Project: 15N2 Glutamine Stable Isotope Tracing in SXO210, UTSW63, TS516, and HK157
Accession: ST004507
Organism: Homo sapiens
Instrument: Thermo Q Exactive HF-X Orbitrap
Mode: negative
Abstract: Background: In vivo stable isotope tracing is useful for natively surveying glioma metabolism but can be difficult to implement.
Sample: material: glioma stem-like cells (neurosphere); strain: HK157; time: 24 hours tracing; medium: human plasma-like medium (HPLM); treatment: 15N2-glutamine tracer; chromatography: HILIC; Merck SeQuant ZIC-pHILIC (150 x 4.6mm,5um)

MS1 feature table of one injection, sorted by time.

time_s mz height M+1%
123 157.994 3.8e4 -
124 168.993 1.5e5 -
124 202.037 1.2e5 -
124 125.036 5.8e4 -
124 174.964 4.7e4 -
125 168.996 5.6e4 -
126 164.984 3.9e4 -
127 94.984 3.9e4 -
127 384.952 3.8e4 -
128 136.999 7.5e5 -
128 224.022 5.8e5 -
128 137.991 7.8e4 -
130 225.007 4.4e4 -
130 115.004 3.5e4 -
131 100.961 2.5e5 -
131 321.028 6.4e4 -
133 174.964 5.7e4 -
134 100.961 3.2e5 -
135 232.979 3.8e4 -
137 168.948 2.7e5 -
137 125.001 2.1e5 -
137 87.020 1.1e5 -
138 349.023 7.5e4 -
138 185.998 6.0e4 -
138 112.052 4.7e4 -
139 100.961 3.6e5 -
139 258.921 9.9e4 -
139 146.025 4.3e4 -
139 247.525 3.7e4 -
139 76.971 3.6e4 -
140 160.015 2.3e5 -
140 94.982 1.8e5 -
140 101.042 4.8e4 -
140 193.016 3.8e4 -
141 384.833 1.7e5 -
141 71.014 3.8e4 -
142 224.851 8.1e4 -
142 109.006 7.2e4 -
142 166.016 6.7e4 -
142 222.975 4.6e4 -
142 109.041 3.8e4 -
142 150.002 3.7e4 -
144 211.964 5.4e4 -
144 158.970 5.0e4 -
145 165.013 1.3e5 -
145 125.002 9.6e4 -
145 124.996 9.0e4 -
146 164.994 9.1e4 -
147 166.054 7.2e5 -
147 223.031 4.9e4 -
147 163.076 4.2e4 -
147 155.038 3.8e4 -
148 185.998 6.4e4 -
148 168.977 6.2e4 -
148 185.947 4.8e4 -
148 225.008 4.7e4 -
148 120.977 4.2e4 -
148 174.921 3.7e4 -
149 99.045 3.7e4 -
151 168.994 1.2e5 -
151 129.019 4.8e4 -
151 140.986 4.3e4 -
151 305.216 4.2e4 -
152 162.960 5.2e4 -
152 77.015 4.9e4 -
152 160.999 4.7e4 -
152 115.015 4.3e4 -
152 164.978 3.9e4 -
152 136.994 3.7e4 -
152 236.861 3.6e4 -
153 124.998 2.5e5 -
153 102.064 1.8e5 -
153 123.902 1.4e5 -
153 94.979 8.6e4 -
153 375.031 7.0e4 -
153 153.900 6.4e4 -
153 151.902 5.8e4 -
153 162.866 5.7e4 -
153 122.968 4.2e4 -
153 225.008 4.1e4 -
153 187.061 3.9e4 -
153 250.906 3.8e4 -
153 262.872 3.7e4 -
153 172.916 3.5e4 -
154 149.905 3.1e5 -
154 151.904 9.1e4 -
154 100.986 6.1e4 -
154 160.970 5.6e4 -
154 149.945 4.5e4 -
154 188.010 4.4e4 -
154 130.931 4.3e4 -
154 95.986 4.3e4 -
154 161.018 4.1e4 -
154 173.950 3.7e4 -
154 243.016 3.6e4 -
155 158.871 2.1e5 -
155 385.109 1.2e5 -
155 158.127 4.2e4 -
155 230.913 3.6e4 -
156 212.075 7.0e4 -
